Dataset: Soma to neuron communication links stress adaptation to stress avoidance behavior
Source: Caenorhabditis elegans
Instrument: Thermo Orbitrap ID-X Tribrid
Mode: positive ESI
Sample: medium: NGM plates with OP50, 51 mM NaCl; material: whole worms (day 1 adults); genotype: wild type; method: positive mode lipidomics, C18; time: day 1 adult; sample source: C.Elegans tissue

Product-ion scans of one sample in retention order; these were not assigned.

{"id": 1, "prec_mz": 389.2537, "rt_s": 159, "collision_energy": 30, "mz": [102.091,123.117,202.108,216.125,283.219], "relInt": [100,92,75,52,37]}

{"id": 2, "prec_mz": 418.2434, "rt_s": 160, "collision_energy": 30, "mz": [88.112,99.044,113.059,384.956,123.080,59.060,272.966], "relInt": [100,96,64,59,55,53,48]}

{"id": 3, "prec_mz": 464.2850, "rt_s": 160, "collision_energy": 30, "mz": [184.073,123.081,208.971,102.127,395.964,303.832,305.341,338.999,263.245], "relInt": [100,93,89,87,84,81,77,77,76]}

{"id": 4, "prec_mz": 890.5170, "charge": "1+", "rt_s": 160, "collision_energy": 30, "mz": [184.073,890.512,185.076,125.000,104.107,435.831,707.441,747.300,108.050], "relInt": [100,2,2,2,2,1,1,1,1]}

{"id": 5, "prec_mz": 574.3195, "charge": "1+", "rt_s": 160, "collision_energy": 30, "mz": [119.085,271.137,122.822,133.245,301.081], "relInt": [100,10,9,9,8]}

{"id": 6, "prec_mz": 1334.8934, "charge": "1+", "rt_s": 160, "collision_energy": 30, "mz": [184.169,385.271,467.349,1334.902,166.159,668.445,285.182,1034.709,952.626,468.351,1201.194,750.531,506.039,1220.929], "relInt": [100,65,52,50,33,28,28,25,25,23,21,20,19,18]}

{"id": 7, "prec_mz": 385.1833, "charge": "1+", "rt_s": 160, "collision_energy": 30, "mz": [88.112,97.065,109.065,350.315,123.043,59.060], "relInt": [100,97,95,76,69,66]}

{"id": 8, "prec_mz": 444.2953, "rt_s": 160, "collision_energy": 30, "mz": [88.112,96.861,384.999,337.410,296.116], "relInt": [100,43,43,38,35]}

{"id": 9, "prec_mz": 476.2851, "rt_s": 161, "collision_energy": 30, "mz": [59.060,88.112,50.977,123.009,97.065,123.080,416.348,348.029,346.858], "relInt": [100,68,58,57,56,54,53,52,51]}

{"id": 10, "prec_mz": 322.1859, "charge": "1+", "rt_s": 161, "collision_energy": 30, "mz": [71.086,184.218,69.097,195.110], "relInt": [100,98,83,78]}

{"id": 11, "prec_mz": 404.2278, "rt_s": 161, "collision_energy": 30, "mz": [88.112,123.080,109.101,325.964,99.044,74.096,196.106], "relInt": [100,42,41,39,38,36,30]}

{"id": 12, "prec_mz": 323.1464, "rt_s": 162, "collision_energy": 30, "mz": [323.145,212.023,94.961,157.902], "relInt": [100,52,45,40]}

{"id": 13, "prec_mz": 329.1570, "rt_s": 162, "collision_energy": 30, "mz": [329.155,197.079,97.065,153.926], "relInt": [100,82,78,73]}

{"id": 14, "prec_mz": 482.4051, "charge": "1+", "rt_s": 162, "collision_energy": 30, "mz": [184.073,133.086,89.059,283.174,104.107,97.065,370.377,340.345,399.439,60.983,476.989,97.953,368.223,237.130], "relInt": [100,87,82,46,44,42,38,34,32,32,31,29,29,29]}

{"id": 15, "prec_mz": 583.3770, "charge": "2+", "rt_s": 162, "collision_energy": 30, "mz": [583.377,216.123,476.319,123.117,375.767,982.585,202.107,868.551,485.283,476.817,334.728,983.587,284.185,768.463], "relInt": [100,60,24,24,19,19,18,17,14,14,14,13,12,8]}

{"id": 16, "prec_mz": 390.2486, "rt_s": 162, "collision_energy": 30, "mz": [149.023,169.086,69.070,110.075], "relInt": [100,69,68,66]}

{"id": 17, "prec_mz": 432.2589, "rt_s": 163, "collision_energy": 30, "mz": [88.112,119.085,123.081,99.044,115.074,111.117], "relInt": [100,68,30,28,28,26]}

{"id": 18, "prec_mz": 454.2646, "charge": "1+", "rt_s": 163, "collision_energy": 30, "mz": [88.112,91.988,106.106], "relInt": [100,89,84]}

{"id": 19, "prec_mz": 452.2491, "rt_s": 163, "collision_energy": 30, "mz": [113.061,392.208,118.110], "relInt": [100,100,92]}

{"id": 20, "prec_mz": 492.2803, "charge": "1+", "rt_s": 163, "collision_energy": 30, "mz": [88.112,59.060,263.253,225.930,298.724,123.080], "relInt": [100,95,63,62,60,58]}

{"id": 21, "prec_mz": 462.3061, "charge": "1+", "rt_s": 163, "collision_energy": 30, "mz": [99.044,88.112,123.081,97.065,220.987], "relInt": [100,88,62,52,44]}

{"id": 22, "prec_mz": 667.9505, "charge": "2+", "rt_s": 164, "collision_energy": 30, "mz": [667.950,517.357,1151.734,184.169,517.857,868.555,476.315,1152.732,385.270,202.108,184.073,476.820,617.906,375.768], "relInt": [100,23,20,19,11,11,11,10,10,9,8,8,8,7]}

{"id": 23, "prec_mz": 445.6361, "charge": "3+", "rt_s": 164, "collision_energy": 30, "mz": [445.636,334.728,585.374,202.107,234.178,284.186,485.287,284.684,335.231,576.371,576.869,184.169,412.276,245.148], "relInt": [100,87,56,43,25,23,22,21,20,18,18,17,13,12]}

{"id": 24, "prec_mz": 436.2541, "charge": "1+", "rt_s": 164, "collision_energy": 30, "mz": [337.654,99.044,399.479,93.116,325.250,89.972], "relInt": [100,98,82,77,72,71]}

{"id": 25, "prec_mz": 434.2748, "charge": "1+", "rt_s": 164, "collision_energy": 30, "mz": [59.060,88.112,99.044,74.096,188.902,97.065,60.999], "relInt": [100,96,82,74,66,61,58]}

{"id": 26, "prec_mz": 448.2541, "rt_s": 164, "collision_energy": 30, "mz": [88.112,99.043,59.774,107.389], "relInt": [100,23,19,18]}

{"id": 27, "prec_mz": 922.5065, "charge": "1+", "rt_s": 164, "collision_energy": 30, "mz": [184.073,185.076,125.000,599.578], "relInt": [100,3,2,2]}

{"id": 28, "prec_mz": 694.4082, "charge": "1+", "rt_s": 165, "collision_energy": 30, "mz": [184.073,86.096,245.332,131.679], "relInt": [100,6,4,4]}

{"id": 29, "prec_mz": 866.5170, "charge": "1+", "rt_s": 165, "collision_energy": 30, "mz": [184.073,185.076,574.135], "relInt": [100,3,3]}

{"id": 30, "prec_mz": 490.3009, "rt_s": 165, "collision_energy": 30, "mz": [88.112,153.889,99.044,377.744,97.065], "relInt": [100,75,67,62,60]}

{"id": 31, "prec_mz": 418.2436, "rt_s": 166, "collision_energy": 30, "mz": [88.112,278.916,74.096,59.061,107.031,120.836], "relInt": [100,47,41,41,41,40]}

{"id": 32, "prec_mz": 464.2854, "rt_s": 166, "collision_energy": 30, "mz": [307.278,358.509,95.087,55.816,99.920,93.615], "relInt": [100,90,87,84,77,71]}

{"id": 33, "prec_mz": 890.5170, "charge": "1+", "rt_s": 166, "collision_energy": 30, "mz": [184.073,104.108,185.076,531.874,872.494,817.968,115.133,205.176,125.000], "relInt": [100,2,2,1,1,1,1,1,1]}

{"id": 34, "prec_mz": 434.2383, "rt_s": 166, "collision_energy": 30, "mz": [88.112,99.044,262.914,74.096,308.374,382.940], "relInt": [100,55,31,29,26,26]}

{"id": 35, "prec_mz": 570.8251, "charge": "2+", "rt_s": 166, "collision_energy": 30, "mz": [216.123,133.086,123.117,570.829,463.765,177.112,356.701,202.108,284.680,371.225,629.329,313.162,208.068], "relInt": [100,79,59,52,49,35,25,24,21,19,19,18,17]}

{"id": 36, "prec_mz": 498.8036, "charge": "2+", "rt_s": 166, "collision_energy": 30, "mz": [216.123,391.744,123.117,699.404,284.684,498.797,202.108,392.245,113.591,158.413,136.257,123.080,134.467], "relInt": [100,52,32,31,30,26,24,20,14,14,13,12,12]}

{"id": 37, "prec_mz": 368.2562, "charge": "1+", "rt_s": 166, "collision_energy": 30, "mz": [368.259,184.074,50.049,55.545], "relInt": [100,28,22,17]}

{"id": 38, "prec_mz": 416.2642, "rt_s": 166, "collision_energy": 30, "mz": [88.112,120.089,119.085,102.127,59.060,53.963,149.956], "relInt": [100,79,63,63,49,44,43]}

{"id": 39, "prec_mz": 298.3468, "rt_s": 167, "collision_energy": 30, "mz": [298.346,246.103,123.116,60.968], "relInt": [100,7,6,5]}

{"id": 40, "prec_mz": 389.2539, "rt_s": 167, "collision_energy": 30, "mz": [123.117,102.091,202.107,143.095,193.140,59.060,238.732], "relInt": [100,84,74,60,60,39,37]}

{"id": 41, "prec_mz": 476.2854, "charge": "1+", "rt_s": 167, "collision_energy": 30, "mz": [99.044,88.112,76.715,306.763,166.464,57.114,65.486], "relInt": [100,90,67,67,65,61,58]}

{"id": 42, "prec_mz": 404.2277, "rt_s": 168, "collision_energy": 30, "mz": [88.112,65.673,123.081,278.053], "relInt": [100,93,87,85]}

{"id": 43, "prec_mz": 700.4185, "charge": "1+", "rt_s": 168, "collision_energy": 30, "mz": [184.073,645.111,499.703,688.760,397.219,86.863], "relInt": [100,6,6,5,5,5]}

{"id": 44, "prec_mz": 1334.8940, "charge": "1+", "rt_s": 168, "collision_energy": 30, "mz": [1334.888,184.170,668.453,385.270,467.347,166.160,750.523,302.195,1151.761,951.621,1069.068,162.870,1033.727,495.719], "relInt": [100,25,15,15,10,10,9,8,7,6,6,5,5,5]}

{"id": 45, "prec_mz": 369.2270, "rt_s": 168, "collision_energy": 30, "mz": [123.116,71.397,62.698,209.081,88.113,140.219,54.366,56.642], "relInt": [100,97,89,86,84,80,79,77]}

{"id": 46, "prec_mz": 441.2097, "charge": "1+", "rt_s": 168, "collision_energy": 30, "mz": [195.138,109.101,320.125,59.060,63.020], "relInt": [100,64,53,47,45]}

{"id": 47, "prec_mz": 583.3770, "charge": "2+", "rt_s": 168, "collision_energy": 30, "mz": [583.378,216.123,476.318,123.117,982.582,375.768,476.819,202.108,334.728,485.288,284.185,868.555,432.783,983.574], "relInt": [100,40,37,28,25,24,22,21,20,14,13,13,11,11]}

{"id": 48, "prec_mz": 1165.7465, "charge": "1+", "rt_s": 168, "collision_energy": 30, "mz": [1165.747,385.269,298.202,216.124,166.158,668.449,285.181,123.117,951.630,750.525,499.305,202.108,864.556,467.346], "relInt": [100,22,19,14,12,11,10,10,10,9,9,8,7,7]}

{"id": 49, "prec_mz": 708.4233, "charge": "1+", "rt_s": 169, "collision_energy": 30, "mz": [184.073,86.096,708.426,124.999,104.107,408.952,539.477,96.061,670.516,90.869], "relInt": [100,2,2,2,2,1,1,1,1,1]}

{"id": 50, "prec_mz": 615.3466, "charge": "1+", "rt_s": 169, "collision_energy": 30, "mz": [133.086,89.060,177.113,177.160,181.085,133.073], "relInt": [100,79,40,28,26,26]}

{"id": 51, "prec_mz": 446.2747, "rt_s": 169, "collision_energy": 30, "mz": [102.091,88.112,123.117,202.107,335.231,74.096,85.065,87.991], "relInt": [100,89,72,65,35,34,30,27]}

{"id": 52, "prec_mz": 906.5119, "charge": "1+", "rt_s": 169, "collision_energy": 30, "mz": [184.073,185.077,104.327], "relInt": [100,3,2]}

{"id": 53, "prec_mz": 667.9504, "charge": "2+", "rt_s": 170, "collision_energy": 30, "mz": [667.952,1151.728,184.169,517.356,184.073,517.858,385.270,868.552,302.197,202.107,476.319,284.186,1152.737,375.763], "relInt": [100,20,19,18,17,14,12,11,8,8,8,7,7,6]}

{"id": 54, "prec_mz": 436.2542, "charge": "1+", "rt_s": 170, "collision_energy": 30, "mz": [99.044,184.074,141.090,57.034,83.881], "relInt": [100,85,68,68,63]}

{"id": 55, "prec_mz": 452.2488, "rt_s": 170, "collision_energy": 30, "mz": [133.086,239.150,210.083,78.003,99.044,331.289,61.063,74.071], "relInt": [100,78,76,72,70,67,64,64]}

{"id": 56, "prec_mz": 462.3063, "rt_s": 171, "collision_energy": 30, "mz": [88.112,99.044,97.065,56.080,72.042,56.052,74.963], "relInt": [100,90,80,58,55,53,49]}

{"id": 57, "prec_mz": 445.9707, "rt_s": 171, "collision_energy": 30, "mz": [102.091,88.112,123.117,202.108,334.728,59.060,97.065,349.297,102.128,444.082], "relInt": [100,94,88,62,58,53,40,38,37,36]}

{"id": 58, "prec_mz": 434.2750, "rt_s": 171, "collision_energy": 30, "mz": [88.112,99.044,367.214,123.080,151.947,168.006], "relInt": [100,62,54,49,48,45]}

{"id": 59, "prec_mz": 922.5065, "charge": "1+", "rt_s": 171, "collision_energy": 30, "mz": [184.073,104.107,686.367,697.369,152.952,102.124], "relInt": [100,3,2,2,2,2]}

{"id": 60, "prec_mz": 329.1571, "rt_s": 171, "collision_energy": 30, "mz": [98.048,145.613,233.635,127.409,176.548,239.946,175.173], "relInt": [100,96,87,87,86,83,78]}
